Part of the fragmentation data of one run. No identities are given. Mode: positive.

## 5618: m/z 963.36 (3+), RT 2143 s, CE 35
878.40 54
897.09 35
897.97 28
901.28 27
901.93 33
903.35 81
904.11 42
909.22 58
914.25 40
917.87 31
919.92 48
921.04 41
921.82 49
924.07 49
926.84 82
927.55 116
932.86 243
933.63 83
936.93 48
937.74 33
938.74 58
939.76 50
940.46 37
942.68 140
943.49 54
945.53 52
946.48 426
948.45 433
949.16 139
951.24 54
952.11 999
1316.72 43
1317.40 40
1353.08 37
1354.66 82
1355.68 51

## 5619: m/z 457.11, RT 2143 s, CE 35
359.17 31
414.10 17
439.15 999

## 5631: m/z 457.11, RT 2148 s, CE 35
359.24 29
414.21 12
439.09 999
440.11 11

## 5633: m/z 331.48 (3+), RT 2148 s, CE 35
152.96 12
235.68 11
292.75 14
298.56 14
306.27 87
307.00 17
315.73 220
316.37 268
322.19 167
326.02 13
396.71 96
397.34 29
402.65 13
416.87 13
424.19 83
424.81 26
437.39 19
438.44 90
447.24 219
447.86 61
452.49 20
461.36 999
475.34 234

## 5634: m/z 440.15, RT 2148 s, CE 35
325.24 23
342.12 24
360.28 31
390.72 11
394.05 15
396.70 16
422.12 999
423.21 127

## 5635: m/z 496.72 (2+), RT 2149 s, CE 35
410.26 56
410.88 26
415.65 21
424.39 909
433.15 26
433.84 11
438.30 999
447.37 502
460.95 10
473.92 193
482.75 41
483.40 20
487.84 176
570.09 22

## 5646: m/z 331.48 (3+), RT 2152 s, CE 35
283.38 12
292.62 11
298.59 12
306.26 71
307.10 27
315.55 146
316.26 353
317.13 13
322.38 167
396.84 130
402.79 16
416.74 15
424.19 82
424.84 28
430.26 12
437.25 18
438.38 106
447.43 241
452.16 27
453.04 26
461.39 999
475.40 207

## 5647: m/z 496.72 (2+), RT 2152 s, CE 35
410.36 51
415.72 32
416.33 18
424.37 918
433.23 25
438.34 999
447.37 467
460.95 11
473.93 210
482.95 46
487.84 202

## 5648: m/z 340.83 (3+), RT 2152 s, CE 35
302.05 19
307.89 11
315.67 22
325.59 230
331.67 95
396.82 32
402.89 20
438.38 83
447.46 36
452.36 100
461.40 999
462.41 17
475.39 104

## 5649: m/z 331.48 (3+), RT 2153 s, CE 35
118.02 11
227.81 12
235.79 14
292.62 11
298.51 11
300.26 10
306.18 75
306.88 50
315.69 223
316.41 383
322.42 257
396.67 99
397.32 44
398.03 14
402.54 16
424.34 95
425.16 21
437.20 12
438.32 121
439.31 20
447.44 226
448.21 34
452.61 22
461.42 999
462.40 108
466.24 11
475.38 197
476.27 37

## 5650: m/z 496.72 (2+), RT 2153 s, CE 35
410.21 31
410.84 29
416.01 37
424.41 821
425.37 68
433.41 34
438.37 999
439.29 59
447.42 462
448.38 39
473.95 151
474.91 11
482.88 42
487.89 203
488.88 19

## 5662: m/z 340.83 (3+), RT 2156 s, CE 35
301.86 16
315.87 17
325.59 223
331.67 57
396.75 31
397.39 10
402.84 29
430.51 10
437.49 11
438.21 40
438.87 24
447.42 34
452.39 100
461.39 999
462.23 19
475.35 88

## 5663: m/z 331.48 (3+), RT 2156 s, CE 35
292.72 20
298.57 19
306.39 77
309.66 14
315.66 171
316.28 457
317.10 19
322.25 195
387.74 12
396.83 94
402.70 12
410.24 26
416.77 15
424.44 113
430.24 19
437.54 39
438.15 64
438.80 47
447.26 230
447.89 67
451.95 14
452.93 31
461.38 999
462.43 11
466.09 13
475.29 237
476.25 12

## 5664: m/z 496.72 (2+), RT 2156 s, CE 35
410.36 63
415.95 36
424.37 919
433.48 34
438.34 999
447.38 510
473.77 119
474.39 46
482.93 40
487.88 164

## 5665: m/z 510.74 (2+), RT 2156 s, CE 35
424.48 66
429.99 51
438.41 878
447.40 38
452.37 999
461.35 484
474.99 15
487.96 192
496.77 35
501.92 153

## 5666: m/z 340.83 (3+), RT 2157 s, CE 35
301.77 17
307.81 13
315.72 17
316.47 15
325.01 16
325.68 246
331.70 64
396.83 38
402.77 37
430.20 12
437.41 11
438.39 60
439.26 14
447.23 32
448.07 15
452.46 112
453.33 12
461.39 999
462.38 92
475.30 86
476.36 14

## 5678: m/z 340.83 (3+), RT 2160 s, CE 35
301.78 23
315.92 14
325.53 226
331.62 71
396.76 30
402.74 25
438.36 77
447.36 43
452.37 114
461.38 999
462.28 13
475.35 109

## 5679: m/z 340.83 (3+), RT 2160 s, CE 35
292.62 11
302.36 10
315.87 24
324.98 28
325.68 239
331.72 78
396.99 37
402.90 30
438.36 86
447.48 42
452.39 101
461.43 999
462.28 77
475.41 101

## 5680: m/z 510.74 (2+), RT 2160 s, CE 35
424.28 45
424.93 24
429.93 48
438.40 982
447.25 28
452.37 999
461.41 489
487.91 174
493.24 10
496.94 40
501.84 146
921.35 10

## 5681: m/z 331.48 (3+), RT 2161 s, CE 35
292.66 31
298.56 15
306.43 114
307.47 14
315.68 190
316.35 361
322.27 261
322.97 27
396.85 147
402.68 17
411.49 13
415.83 11
416.72 17
424.34 111
425.36 17
430.09 10
437.26 14
438.38 119
439.31 20
447.42 272
448.27 30
452.69 32
461.41 999
462.37 106
475.39 209
476.36 36

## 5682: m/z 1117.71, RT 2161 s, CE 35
518.94 170
568.62 168
626.00 710
627.06 123
710.50 67
768.60 179
811.38 71
826.10 264
826.99 64
908.49 71
938.76 88
986.71 69
995.00 62
1019.35 58
1036.70 213
1037.53 141
1043.92 89
1057.58 67
1065.62 214
1066.35 60
1068.75 192
1069.40 59
1071.16 91
1074.44 108
1080.32 91
1085.07 252
1085.91 207
1087.94 109
1088.71 560
1089.33 398
1090.35 174
1091.34 383
1094.58 999
1098.06 158
1098.99 67
1101.58 58

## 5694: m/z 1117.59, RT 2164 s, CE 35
509.89 50
519.03 213
568.30 158
569.14 47
626.08 647
704.42 69
754.78 52
768.23 58
769.01 110
811.66 104
826.20 329
837.02 56
895.16 43
908.71 111
910.77 59
937.24 60
939.72 118
995.02 52
1036.63 307
1037.60 128
1057.79 58
1063.44 76
1065.71 235
1066.41 43
1069.14 272
1069.78 50
1073.78 80
1080.31 119
1082.01 72
1085.35 198
1085.96 117
1088.96 999
1089.64 139
1091.07 177
1094.50 913
1097.95 99

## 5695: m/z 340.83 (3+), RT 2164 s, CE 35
292.56 12
301.90 19
307.98 18
315.87 35
325.69 222
331.66 79
396.85 25
402.88 31
411.80 15
438.45 74
439.33 16
447.37 41
452.40 115
461.39 999
462.31 100
475.39 99

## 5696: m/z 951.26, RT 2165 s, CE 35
333.09 898
375.22 208
465.32 164
552.54 282
605.36 161
642.49 211
652.15 192
667.68 262
684.74 143
687.34 269
693.54 184
695.25 191
703.64 440
711.03 276
775.35 764
776.24 278
787.27 262
788.43 206
823.29 126
864.73 169
866.11 437
879.20 817
893.27 255
906.36 530
907.21 82
917.53 307
924.73 999
929.62 609
933.62 369
934.85 329
936.70 162

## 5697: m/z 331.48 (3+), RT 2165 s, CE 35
117.92 11
201.03 11
292.56 24
298.62 11
306.20 72
306.97 28
315.74 208
316.47 303
322.27 203
322.98 13
396.67 87
397.33 49
410.37 10
424.37 104
425.23 14
437.27 19
438.46 110
439.30 11
447.42 277
448.39 25
452.13 13
452.91 32
461.41 999
462.31 102
475.20 156
475.93 79

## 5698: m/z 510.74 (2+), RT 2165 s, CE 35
347.21 13
348.18 19
424.43 73
430.03 55
438.39 999
447.39 33
452.36 919
461.36 536
487.91 194
497.03 43
501.87 160
635.14 23
641.14 20
641.75 17

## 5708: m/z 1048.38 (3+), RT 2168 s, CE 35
957.66 110
963.64 133
969.47 166
985.55 99
988.34 165
992.10 212
994.21 225
994.98 298
1002.42 149
1008.52 146
1011.65 189
1012.30 105
1013.12 100
1014.34 289
1015.13 129
1015.98 169
1017.16 141
1017.91 498
1018.55 247
1021.36 582
1022.16 197
1023.26 136
1023.90 518
1024.70 141
1027.26 999
1027.94 787
1031.44 116
1033.54 418
1034.16 282
1036.73 241
1037.62 147
1378.80 158
1435.41 129
1436.44 307
1460.44 109
1490.70 115

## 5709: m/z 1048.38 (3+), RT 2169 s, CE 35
951.61 61
969.42 94
973.05 112
979.44 77
985.13 90
988.42 96
991.72 116
992.40 59
994.50 345
1000.73 138
1002.12 85
1002.84 64
1011.25 77
1011.89 91
1012.58 78
1013.81 59
1014.44 204
1015.31 60
1017.65 323
1018.51 112
1019.60 83
1021.36 373
1023.73 508
1027.42 999
1030.79 71
1033.60 409
1036.48 72
1037.16 79
1378.63 113
1435.69 181
1444.83 64
1453.72 83
1459.67 126
1481.47 64
1490.60 94
1491.33 94

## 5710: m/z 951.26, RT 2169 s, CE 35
265.33 104
333.00 242
375.15 415
381.08 119
438.54 88
458.29 235
465.12 772
584.11 373
595.36 496
605.35 111
612.23 192
677.32 185
698.35 142
721.34 119
771.99 119
775.28 127
782.98 96
786.60 142
789.48 219
818.08 143
842.50 210
847.25 103
907.34 204
908.63 673
910.96 673
916.01 999
919.23 272
920.08 162
924.34 595
932.41 912
933.55 111
939.00 196

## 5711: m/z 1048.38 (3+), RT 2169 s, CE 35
967.46 99
969.70 93
973.29 124
984.98 88
986.60 120
991.68 124
992.73 177
994.22 262
994.97 286
999.97 96
1000.81 138
1002.73 136
1008.82 189
1011.35 93
1012.40 172
1014.09 100
1014.98 321
1017.68 159
1018.32 552
1021.16 144
1021.89 553
1023.80 571
1024.62 197
1027.31 712
1027.98 999
1031.37 155
1033.68 425
1034.46 158
1037.05 347
1378.27 136
1379.18 132
1436.12 229
1437.18 113
1459.99 129
1490.82 91
1491.58 164

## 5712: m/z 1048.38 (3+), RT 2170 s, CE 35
951.62 74
957.55 70
967.17 66
969.25 106
973.08 78
984.56 75
985.81 72
988.22 73
991.61 115
994.19 305
1000.72 172
1002.12 93
1004.73 70
1011.03 123
1012.07 96
1014.19 250
1015.07 72
1015.87 78
1017.21 83
1017.81 413
1020.89 131
1021.60 310
1023.49 488
1027.26 999
1030.86 106
1032.90 92
1033.56 326
1036.70 261
1369.14 75
1377.80 93
1378.48 94
1435.80 161
1453.25 105
1459.61 109
1488.23 93
1490.57 180

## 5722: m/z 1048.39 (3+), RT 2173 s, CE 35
957.55 131
958.51 130
969.59 264
970.58 137
988.29 192
989.28 134
992.00 168
994.47 431
995.41 132
1000.62 234
1001.50 264
1008.65 207
1011.42 148
1014.36 530
1015.29 219
1016.94 144
1017.63 146
1018.25 696
1019.53 157
1021.61 821
1023.88 999
1027.19 975
1027.85 944
1029.60 155
1031.46 154
1033.62 977
1034.55 143
1036.56 180
1037.24 235
1378.74 238
1435.24 148
1436.58 167
1459.23 134
1488.39 185
1490.75 292
1491.57 170

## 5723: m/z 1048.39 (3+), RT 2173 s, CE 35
957.37 59
963.58 61
969.15 81
975.18 63
979.02 60
988.44 81
991.41 89
992.18 85
993.04 64
994.22 188
994.88 116
1000.42 90
1002.47 111
1008.77 62
1011.98 140
1014.33 260
1015.64 135
1016.95 90
1017.97 438
1019.40 73
1021.10 167
1021.79 263
1023.74 441
1027.38 999
1029.55 71
1031.02 90
1033.54 498
1036.71 157
1378.27 134
1406.99 93
1426.74 61
1436.12 174
1459.82 110
1488.02 74
1490.74 107
1491.43 81

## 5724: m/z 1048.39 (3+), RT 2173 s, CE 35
957.99 180
973.25 120
975.80 147
992.10 131
994.48 330
995.10 308
1001.62 159
1002.53 138
1003.24 111
1009.02 248
1011.87 228
1012.83 146
1014.37 211
1015.11 275
1017.97 631
1018.93 189
1021.21 171
1021.85 556
1022.69 131
1023.56 291
1024.17 650
1025.01 106
1027.46 999
1028.20 721
1031.38 119
1033.65 612
1034.51 182
1036.87 218
1369.59 112
1378.22 131
1379.08 131
1407.10 107
1427.11 133
1436.06 301
1460.34 128
1490.87 121

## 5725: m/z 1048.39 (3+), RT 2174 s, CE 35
957.57 84
963.01 68
969.18 114
972.89 82
975.25 70
984.97 69
988.26 98
991.84 130
992.83 72
994.12 260
994.94 82
996.19 75
1000.63 83
1002.34 103
1008.32 71
1010.91 88
1011.89 129
1014.28 240
1015.59 139
1017.81 487
1020.80 63
1021.42 415
1023.55 399
1024.81 65
1027.18 999
1028.08 73
1029.31 71
1030.55 115
1033.43 378
1036.50 135
1369.19 68
1378.17 129
1435.69 209
1459.36 79
1488.39 89
1490.80 114

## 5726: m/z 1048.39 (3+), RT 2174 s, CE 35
958.07 129
961.89 84
973.56 121
985.92 87
988.86 176
992.30 140
993.90 89
995.06 390
1001.26 150
1003.17 122
1008.69 218
1011.59 99
1012.66 144
1014.86 264
1015.77 109
1016.75 133
1017.97 148
1018.64 431
1019.85 123
1022.03 570
1023.55 243
1024.48 868
1027.69 999
1028.43 569
1030.71 106
1031.50 129
1034.06 633
1034.95 132
1037.33 379
1378.76 147
1436.50 250
1460.25 134
1488.72 137
1489.69 86
1491.43 130
1492.33 102

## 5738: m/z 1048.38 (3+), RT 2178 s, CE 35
957.88 117
964.18 81
985.32 113
986.48 128
988.32 99
992.17 253
994.14 139
994.83 183
997.05 82
1000.44 122
1001.34 106
1002.85 96
1008.52 152
1009.17 130
1012.02 154
1014.20 280
1015.02 226
1017.47 108
1018.22 415
1021.55 499
1023.54 501
1024.32 151
1024.94 122
1027.34 999
1028.21 281
1030.31 131
1031.43 112
1033.45 443
1034.39 159
1036.74 299
1375.20 78
1435.41 129
1436.28 147
1459.56 133
1488.12 81
1491.07 112

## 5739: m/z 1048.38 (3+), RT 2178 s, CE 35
957.62 133
969.01 104
973.14 127
975.34 108
982.42 71
987.99 119
988.81 109
991.86 111
994.20 256
994.86 99
1000.68 226
1008.58 148
1010.98 86
1012.08 140
1014.15 167
1014.81 223
1017.22 85
1018.15 543
1021.49 429
1023.76 564
1026.85 111
1027.47 999
1030.95 228
1032.81 69
1033.52 409
1036.83 195
1369.17 79
1378.21 99
1378.90 111
1419.38 81
1435.81 123
1436.53 127
1444.77 78
1451.47 73
1490.71 150
1499.98 72

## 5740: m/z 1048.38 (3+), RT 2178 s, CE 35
943.13 64
957.77 58
963.68 54
973.38 92
985.57 69
992.47 131
993.88 155
994.86 256
995.77 86
1000.51 65
1001.59 134
1002.73 77
1010.97 83
1012.27 114
1014.61 287
1017.97 403
1018.75 173
1021.71 408
1022.52 124
1023.84 457
1024.65 157
1027.65 999
1028.58 103
1029.61 66
1030.43 98
1031.29 119
1033.81 388
1036.47 66
1037.11 134
1375.34 61
1378.71 84
1435.78 69
1436.47 128
1462.84 58
1490.86 83
1491.63 179

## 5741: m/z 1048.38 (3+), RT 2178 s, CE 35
953.94 78
957.49 117
963.28 70
969.36 119
972.96 74
975.08 63
985.86 61
986.85 64
990.30 93
991.43 62
992.25 70
993.99 145
994.68 172
1000.47 115
1002.40 136
1003.32 64
1005.62 85
1008.42 64
1014.25 241
1015.28 64
1016.01 101
1017.73 437
1019.52 76
1021.37 420
1023.60 407
1027.28 999
1030.51 109
1033.41 450
1036.73 177
1293.28 63
1377.79 109
1403.07 77
1435.66 212
1459.59 128
1490.74 167
1500.38 59

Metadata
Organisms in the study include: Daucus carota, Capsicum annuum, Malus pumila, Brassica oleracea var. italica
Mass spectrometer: LTQ-FT (Thermo Fisher Scientific)
Sample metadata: isolate: KDRI2022_SE62_KP013; tissue: shoot; organism: Spinacia oleracea
Study: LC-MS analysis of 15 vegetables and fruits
